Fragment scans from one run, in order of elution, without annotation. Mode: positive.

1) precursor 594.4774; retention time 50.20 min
{165.091, 407}
{181.000, 392}
{184.058, 408}
{305.790, 638}
{362.882, 386}
{374.839, 392}
{411.195, 619}
{498.747, 443}
{575.716, 462}
{576.639, 999}

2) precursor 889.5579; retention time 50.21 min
{343.386, 43}
{344.352, 57}
{559.511, 54}
{584.566, 44}
{627.663, 250}
{628.604, 283}
{629.581, 999}
{630.397, 46}
{871.690, 134}
{872.740, 44}

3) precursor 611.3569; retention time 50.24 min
{443.171, 134}
{499.232, 999}
{555.294, 220}

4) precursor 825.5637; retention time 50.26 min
{178.972, 196}
{586.717, 190}
{744.116, 410}
{753.530, 498}
{769.435, 369}
{781.960, 479}
{795.036, 227}
{797.523, 355}
{807.533, 999}
{808.357, 279}

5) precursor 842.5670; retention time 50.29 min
{363.181, 809}
{431.108, 681}
{559.223, 920}
{632.146, 441}
{745.993, 428}
{776.716, 375}
{783.886, 789}
{796.495, 567}
{811.371, 419}
{825.734, 999}

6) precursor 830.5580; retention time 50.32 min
{184.036, 999}
{657.237, 42}
{774.721, 75}

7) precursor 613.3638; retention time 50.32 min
{388.112, 59}
{389.114, 48}
{443.171, 57}
{444.174, 307}
{445.178, 384}
{499.233, 58}
{500.235, 486}
{501.239, 999}

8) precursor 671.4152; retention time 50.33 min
{250.263, 178}
{375.173, 262}
{385.314, 256}
{489.733, 249}
{490.695, 154}
{612.474, 172}
{613.355, 676}
{615.502, 261}
{653.290, 999}
{654.190, 395}

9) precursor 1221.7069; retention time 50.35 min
{277.063, 168}
{560.621, 202}
{590.505, 265}
{611.401, 999}
{620.012, 257}
{649.557, 198}
{995.038, 209}
{1024.043, 281}
{1075.609, 303}
{1185.328, 553}

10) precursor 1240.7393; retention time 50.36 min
{620.580, 263}
{734.682, 336}
{840.691, 443}
{949.612, 999}
{1070.715, 298}
{1099.718, 206}
{1109.885, 400}
{1188.032, 257}
{1222.019, 365}
{1224.018, 229}

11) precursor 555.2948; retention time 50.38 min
{387.110, 127}
{443.171, 618}
{499.232, 999}

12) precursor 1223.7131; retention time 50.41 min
{443.177, 120}
{444.224, 132}
{500.309, 303}
{555.405, 192}
{556.292, 249}
{557.363, 156}
{611.364, 428}
{612.483, 999}
{613.518, 449}
{1020.772, 116}

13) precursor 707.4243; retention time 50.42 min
{97.075, 510}
{184.070, 999}
{185.074, 228}
{186.074, 125}

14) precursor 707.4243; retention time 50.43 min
{183.964, 999}
{185.032, 238}
{186.065, 163}
{688.853, 55}
{689.509, 212}
{691.545, 44}

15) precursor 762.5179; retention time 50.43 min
{184.063, 999}
{508.432, 454}
{577.540, 767}
{621.643, 121}
{664.632, 64}
{703.446, 83}
{743.782, 70}
{744.471, 296}
{745.331, 81}
{753.404, 66}

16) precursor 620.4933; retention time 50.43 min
{104.106, 999}
{184.071, 175}
{620.493, 397}

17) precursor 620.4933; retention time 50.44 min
{183.976, 318}
{351.021, 133}
{433.193, 999}
{509.206, 170}
{543.447, 121}
{561.504, 215}
{565.327, 160}
{602.525, 731}
{603.457, 703}
{611.578, 129}

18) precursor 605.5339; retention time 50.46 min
{93.069, 127}
{95.084, 754}
{96.088, 219}
{97.100, 273}
{109.100, 436}
{110.103, 179}
{121.100, 217}
{123.115, 251}
{135.115, 203}
{605.533, 999}

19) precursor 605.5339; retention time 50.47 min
{263.197, 601}
{264.221, 651}
{265.189, 631}
{266.188, 604}
{267.250, 470}
{319.265, 562}
{320.248, 999}
{321.260, 540}
{530.623, 346}
{531.557, 336}

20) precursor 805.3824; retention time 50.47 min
{116.966, 218}
{184.071, 999}
{185.074, 116}
{195.033, 566}

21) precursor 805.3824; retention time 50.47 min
{184.155, 856}
{185.116, 427}
{195.058, 621}
{425.255, 342}
{581.281, 727}
{625.377, 340}
{647.484, 999}
{759.641, 454}
{786.474, 593}
{787.714, 410}

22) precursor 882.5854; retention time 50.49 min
{622.804, 241}
{625.472, 176}
{642.458, 183}
{683.222, 282}
{697.392, 264}
{741.707, 333}
{748.639, 232}
{752.480, 345}
{840.664, 349}
{864.804, 999}

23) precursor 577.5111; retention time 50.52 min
{95.084, 509}
{97.100, 240}
{109.100, 360}
{111.115, 117}
{121.100, 236}
{123.115, 190}
{135.115, 229}
{149.130, 105}
{265.249, 152}
{577.511, 999}

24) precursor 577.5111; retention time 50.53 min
{135.074, 118}
{237.207, 427}
{239.270, 324}
{247.244, 100}
{265.254, 741}
{267.293, 142}
{313.211, 999}
{321.258, 248}
{341.356, 511}
{503.556, 141}

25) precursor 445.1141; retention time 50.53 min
{149.043, 472}
{167.053, 88}
{223.060, 54}
{225.039, 128}
{324.982, 101}
{341.013, 705}
{359.023, 999}
{387.109, 140}
{388.113, 981}
{389.115, 454}

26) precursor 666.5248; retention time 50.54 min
{184.071, 999}
{185.074, 292}
{186.075, 132}

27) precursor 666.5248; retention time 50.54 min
{184.025, 999}
{185.033, 319}
{186.025, 171}

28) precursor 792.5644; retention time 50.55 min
{184.079, 999}
{267.209, 169}
{492.789, 58}
{538.327, 100}
{609.438, 128}
{620.646, 94}
{651.483, 156}
{694.676, 96}
{757.809, 57}
{774.719, 96}

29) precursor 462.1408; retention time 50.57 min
{149.043, 294}
{150.041, 84}
{260.052, 44}
{290.267, 42}
{321.814, 51}
{341.011, 228}
{342.014, 691}
{359.023, 368}
{360.023, 999}
{430.083, 271}

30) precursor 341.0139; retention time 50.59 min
{285.321, 83}
{324.953, 999}
{326.108, 200}

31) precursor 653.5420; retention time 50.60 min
{91.053, 387}
{93.069, 286}
{95.084, 589}
{97.100, 262}
{105.068, 291}
{109.100, 401}
{117.068, 278}
{119.084, 338}
{131.084, 386}
{653.540, 999}

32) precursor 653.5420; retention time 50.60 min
{157.052, 67}
{171.064, 81}
{173.131, 76}
{185.085, 71}
{201.143, 99}
{213.152, 72}
{267.248, 89}
{341.312, 293}
{367.352, 999}
{369.282, 216}

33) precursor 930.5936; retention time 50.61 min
{287.077, 418}
{448.402, 246}
{589.452, 203}
{590.500, 234}
{870.972, 230}
{876.864, 163}
{886.288, 250}
{901.874, 242}
{911.946, 175}
{912.656, 999}

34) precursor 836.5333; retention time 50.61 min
{95.084, 58}
{105.069, 42}
{109.100, 46}
{117.068, 46}
{119.084, 46}
{131.083, 57}
{184.071, 999}
{341.300, 144}
{651.525, 559}
{738.562, 41}

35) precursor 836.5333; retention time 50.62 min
{651.650, 186}
{654.248, 267}
{720.604, 108}
{738.958, 114}
{744.756, 185}
{750.024, 73}
{776.524, 83}
{792.457, 65}
{818.715, 999}
{819.654, 119}

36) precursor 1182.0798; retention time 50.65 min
{534.846, 84}
{619.697, 230}
{672.994, 167}
{1140.713, 213}
{1165.040, 999}

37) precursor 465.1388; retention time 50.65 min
{149.043, 340}
{151.040, 145}
{341.004, 137}
{342.014, 171}
{343.011, 262}
{344.010, 631}
{360.023, 286}
{361.022, 464}
{362.021, 999}
{432.080, 219}

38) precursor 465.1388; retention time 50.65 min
{267.210, 52}
{447.432, 251}
{448.133, 999}

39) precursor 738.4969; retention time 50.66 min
{95.084, 84}
{119.084, 79}
{121.100, 82}
{135.115, 68}
{184.071, 999}
{185.074, 84}
{203.176, 98}
{237.218, 92}
{311.254, 601}
{597.479, 617}

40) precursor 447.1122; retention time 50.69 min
{149.043, 430}
{151.040, 154}
{167.053, 71}
{326.981, 114}
{341.015, 101}
{342.011, 104}
{343.011, 658}
{359.024, 165}
{360.025, 160}
{361.021, 999}

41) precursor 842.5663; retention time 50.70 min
{473.547, 160}
{562.322, 195}
{578.360, 225}
{609.519, 234}
{624.483, 479}
{657.759, 136}
{659.683, 999}
{744.622, 158}
{824.908, 291}
{825.614, 144}

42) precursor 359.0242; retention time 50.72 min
{191.144, 290}
{223.167, 496}
{237.275, 279}
{313.268, 529}
{316.193, 330}
{323.354, 294}
{327.119, 276}
{340.282, 238}
{341.237, 999}
{342.271, 892}

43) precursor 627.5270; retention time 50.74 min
{91.053, 238}
{95.084, 397}
{97.100, 162}
{105.069, 191}
{109.100, 224}
{119.084, 254}
{133.099, 185}
{203.176, 203}
{341.300, 999}
{627.526, 395}

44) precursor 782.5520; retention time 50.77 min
{184.012, 999}
{185.009, 245}
{186.040, 112}
{764.878, 45}

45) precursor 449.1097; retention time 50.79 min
{149.043, 332}
{151.040, 316}
{227.038, 101}
{328.977, 135}
{343.010, 321}
{344.010, 168}
{345.008, 702}
{361.022, 525}
{362.022, 353}
{363.019, 999}

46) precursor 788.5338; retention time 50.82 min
{184.044, 137}
{603.525, 999}
{647.514, 128}
{770.653, 67}

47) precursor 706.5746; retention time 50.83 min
{184.071, 999}
{185.074, 287}
{186.075, 222}

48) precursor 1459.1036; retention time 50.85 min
{703.593, 513}
{704.640, 41}
{717.653, 40}
{756.611, 820}
{770.650, 112}
{938.707, 47}
{939.624, 999}
{940.636, 53}

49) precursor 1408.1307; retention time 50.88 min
{703.654, 830}
{704.632, 999}
{705.602, 276}
{718.669, 42}
{886.664, 490}
{887.667, 775}
{888.646, 300}

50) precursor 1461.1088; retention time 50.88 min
{703.625, 404}
{704.621, 447}
{705.609, 99}
{756.597, 549}
{757.619, 702}
{758.586, 195}
{771.625, 78}
{939.657, 580}
{940.638, 999}
{941.631, 302}

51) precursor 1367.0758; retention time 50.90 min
{664.572, 999}
{678.599, 86}
{703.629, 587}
{717.623, 42}
{847.606, 830}
{886.748, 56}

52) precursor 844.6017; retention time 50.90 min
{252.265, 133}
{253.268, 79}
{264.265, 999}
{265.268, 626}
{282.275, 130}
{283.279, 84}
{503.495, 63}
{505.510, 84}
{520.501, 41}
{521.504, 126}

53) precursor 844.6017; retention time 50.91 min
{264.243, 682}
{265.243, 381}
{491.550, 58}
{502.541, 407}
{503.522, 915}
{504.557, 78}
{505.534, 172}
{520.536, 467}
{521.526, 999}
{683.610, 122}

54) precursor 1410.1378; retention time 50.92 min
{124.998, 54}
{184.071, 999}
{185.074, 216}
{186.075, 126}

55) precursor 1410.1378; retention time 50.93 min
{703.614, 348}
{704.658, 899}
{705.622, 999}
{706.601, 774}
{707.577, 292}
{719.685, 54}
{887.720, 367}
{888.708, 750}
{889.639, 809}
{890.661, 382}

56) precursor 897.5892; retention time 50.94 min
{283.035, 173}
{478.414, 110}
{615.524, 162}
{637.619, 999}
{678.732, 113}
{690.932, 135}
{714.769, 321}
{838.556, 124}
{839.634, 203}
{879.639, 290}

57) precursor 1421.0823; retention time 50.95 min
{664.517, 113}
{665.563, 62}
{703.572, 587}
{717.933, 120}
{718.580, 759}
{732.583, 97}
{756.595, 79}
{900.964, 73}
{901.648, 999}

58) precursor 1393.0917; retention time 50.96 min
{689.629, 65}
{690.576, 999}
{703.576, 579}
{704.578, 156}
{717.658, 52}
{872.715, 92}
{873.648, 831}

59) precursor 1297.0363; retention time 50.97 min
{104.106, 300}
{184.071, 999}
{594.477, 283}

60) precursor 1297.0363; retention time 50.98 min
{576.534, 106}
{594.574, 999}
{608.548, 106}
{703.619, 929}
{777.547, 606}
{806.811, 442}

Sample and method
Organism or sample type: Homo sapiens
Instrument: LTQ Orbitrap Velos
Sample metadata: treatment: mock infection; method: lipidomics LC-MS/MS, positive mode, C18 column, LTQ Orbitrap Velos; extract: MPLEx chloroform/methanol, organic phase (lipids); material: cultured lung cells, lipid extract; time: 24 h; strain: Calu-3
Title: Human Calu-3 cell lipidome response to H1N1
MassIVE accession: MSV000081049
